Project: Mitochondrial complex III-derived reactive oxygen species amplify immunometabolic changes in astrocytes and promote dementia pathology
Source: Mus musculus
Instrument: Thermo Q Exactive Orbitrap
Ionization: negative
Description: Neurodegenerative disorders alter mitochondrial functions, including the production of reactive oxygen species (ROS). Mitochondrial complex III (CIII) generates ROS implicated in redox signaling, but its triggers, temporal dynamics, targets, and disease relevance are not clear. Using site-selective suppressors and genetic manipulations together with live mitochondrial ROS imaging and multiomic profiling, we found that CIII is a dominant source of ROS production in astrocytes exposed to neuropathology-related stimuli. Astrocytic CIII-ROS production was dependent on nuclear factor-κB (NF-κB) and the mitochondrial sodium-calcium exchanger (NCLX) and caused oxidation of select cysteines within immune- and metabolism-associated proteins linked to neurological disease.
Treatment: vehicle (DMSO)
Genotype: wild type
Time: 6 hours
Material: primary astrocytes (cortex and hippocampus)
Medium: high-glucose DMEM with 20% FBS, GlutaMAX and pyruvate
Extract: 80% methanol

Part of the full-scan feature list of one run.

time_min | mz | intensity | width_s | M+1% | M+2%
0.16 | 83.025 | 9.2e5 | 9 | - | -
0.38 | 141.017 | 1.3e6 | 8 | - | -
0.40 | 106.041 | 3.0e6 | 17 | - | -
0.49 | 109.041 | 1.5e6 | 22 | 4 | -
0.49 | 124.051 | 1.3e6 | 20 | 5 | -
0.49 | 91.030 | 1.0e6 | 30 | 6 | -
0.49 | 132.057 | 9.5e5 | 17 | 8 | 2
0.49 | 123.056 | 6.7e5 | 28 | 7 | 11
0.49 | 107.036 | 6.3e5 | 12 | - | -
0.49 | 120.057 | 5.9e5 | 17 | 5 | -
0.49 | 121.052 | 5.0e5 | 12 | - | -
0.49 | 105.046 | 4.8e5 | 26 | 8 | 46
0.49 | 145.052 | 4.7e5 | 12 | 6 | 10
0.49 | 133.052 | 4.6e5 | 18 | 5 | -
0.49 | 118.041 | 4.5e5 | 26 | 7 | -
0.49 | 148.051 | 4.5e5 | 13 | 9 | -
0.49 | 150.067 | 4.3e5 | 16 | 7 | -
0.51 | 83.025 | 2.3e6 | 25 | 3 | -
0.51 | 97.041 | 9.5e5 | 29 | 5 | -
0.51 | 92.025 | 6.3e5 | 32 | - | -
0.51 | 136.051 | 5.1e5 | 17 | 7 | -
0.51 | 82.041 | 4.2e5 | 17 | - | -
0.60 | 85.004 | 8.2e5 | 25 | - | -
0.60 | 135.020 | 7.3e5 | 33 | 8 | -
0.73 | 141.017 | 1.5e6 | 11 | - | -
0.89 | 141.017 | 1.6e6 | 11 | - | -
1.18 | 141.017 | 1.7e6 | 16 | - | -
1.18 | 155.002 | 6.5e5 | 12 | - | -
1.41 | 141.017 | 1.8e6 | 14 | - | -
1.41 | 155.002 | 6.2e5 | 8 | - | -
1.50 | 141.017 | 1.8e6 | 5 | - | -
1.55 | 155.002 | 6.6e5 | 29 | - | -
1.74 | 473.282 | 4.6e5 | 11 | 33 | -
1.78 | 866.591 | 1.3e6 | 13 | 53 | -
1.78 | 840.575 | 1.2e6 | 15 | 53 | -
1.78 | 868.606 | 8.6e5 | 17 | 51 | 18
1.78 | 748.528 | 6.4e5 | 19 | 56 | -
1.78 | 165.041 | 5.1e5 | 13 | - | -
1.78 | 764.519 | 4.6e5 | 18 | 50 | -
1.78 | 864.575 | 4.4e5 | 13 | 58 | -
1.80 | 818.591 | 1.8e6 | 20 | 49 | 12
1.80 | 239.060 | 5.7e5 | 20 | - | -
1.80 | 816.576 | 4.6e5 | 15 | 52 | -
1.84 | 790.564 | 8.1e5 | 18 | 49 | -
1.84 | 766.539 | 6.1e5 | 23 | 44 | -
1.86 | 885.549 | 7.1e5 | 19 | 47 | 18
1.88 | 265.148 | 4.3e6 | 11 | 12 | 4
1.88 | 395.243 | 3.1e6 | 15 | 25 | 5
1.88 | 331.264 | 1.5e6 | 15 | 25 | 3
1.88 | 273.127 | 1.5e6 | 15 | 25 | -
1.88 | 88.004 | 5.1e5 | 529 | - | -
1.90 | 327.233 | 3.4e6 | 14 | 23 | 3
1.90 | 329.248 | 2.0e6 | 14 | 24 | 3
1.92 | 305.248 | 1.5e6 | 15 | 22 | -
1.92 | 112.999 | 6.4e5 | 120 | 6 | -
1.94 | 281.248 | 1.2e7 | 15 | 20 | 2
1.94 | 303.233 | 1.0e7 | 15 | 22 | 2
1.94 | 283.264 | 9.1e6 | 17 | 20 | 2
1.96 | 431.220 | 8.1e5 | 18 | - | -
1.96 | 269.248 | 6.3e5 | 15 | 21 | -
1.98 | 279.233 | 3.1e6 | 14 | 20 | 6
1.98 | 267.233 | 5.6e5 | 15 | 23 | -
1.98 | 89.024 | 4.9e5 | 285 | - | -
2.00 | 255.233 | 2.1e7 | 16 | 17 | 1
2.00 | 251.201 | 4.1e5 | 12 | 17 | -
2.02 | 253.217 | 3.7e6 | 14 | 17 | 4
2.02 | 241.217 | 8.5e5 | 14 | 18 | -
2.04 | 239.129 | 1.1e6 | 10 | 12 | -
2.06 | 227.201 | 2.8e6 | 13 | 14 | -
2.10 | 233.046 | 1.4e6 | 8 | 5 | 4
2.10 | 213.186 | 4.2e5 | 13 | 12 | -
2.12 | 155.002 | 5.9e5 | 28 | - | -
2.12 | 293.176 | 4.1e5 | 12 | 17 | -
2.16 | 199.170 | 2.8e6 | 12 | 13 | -
2.22 | 554.346 | 5.4e5 | 24 | 31 | -
2.32 | 171.139 | 1.3e6 | 11 | 11 | -
2.39 | 157.123 | 1.9e6 | 5 | - | -
2.45 | 157.123 | 2.5e6 | 8 | 10 | -
2.47 | 155.002 | 5.6e5 | 8 | - | -
2.60 | 187.007 | 6.6e5 | 4 | - | -
2.62 | 155.002 | 5.5e5 | 28 | - | -
2.64 | 143.108 | 1.1e6 | 18 | 9 | -
2.66 | 187.007 | 1.4e6 | 8 | 8 | 5
2.66 | 498.289 | 5.4e5 | 19 | 30 | 4
2.89 | 141.017 | 2.5e6 | 83 | - | -
2.89 | 242.176 | 1.1e6 | 5 | 12 | -
2.89 | 129.092 | 5.9e5 | 6 | 8 | -
2.92 | 175.097 | 1.6e6 | 5 | 8 | -
3.11 | 155.002 | 5.0e5 | 6 | - | -
3.15 | 112.986 | 2.2e7 | 20 | 2 | -
3.21 | 141.017 | 2.8e6 | 37 | - | -
3.34 | 155.002 | 5.2e5 | 27 | - | -
3.38 | 129.056 | 2.4e6 | 42 | 7 | 1
3.68 | 155.002 | 5.1e5 | 66 | - | -
3.73 | 141.017 | 2.8e6 | 13 | - | -
3.73 | 98.949 | 1.4e6 | 13 | - | -
3.73 | 100.946 | 5.5e5 | 14 | - | -
3.81 | 141.017 | 2.8e6 | 5 | - | -
3.92 | 141.017 | 2.9e6 | 7 | - | -
4.12 | 168.066 | 1.1e6 | 9 | - | -
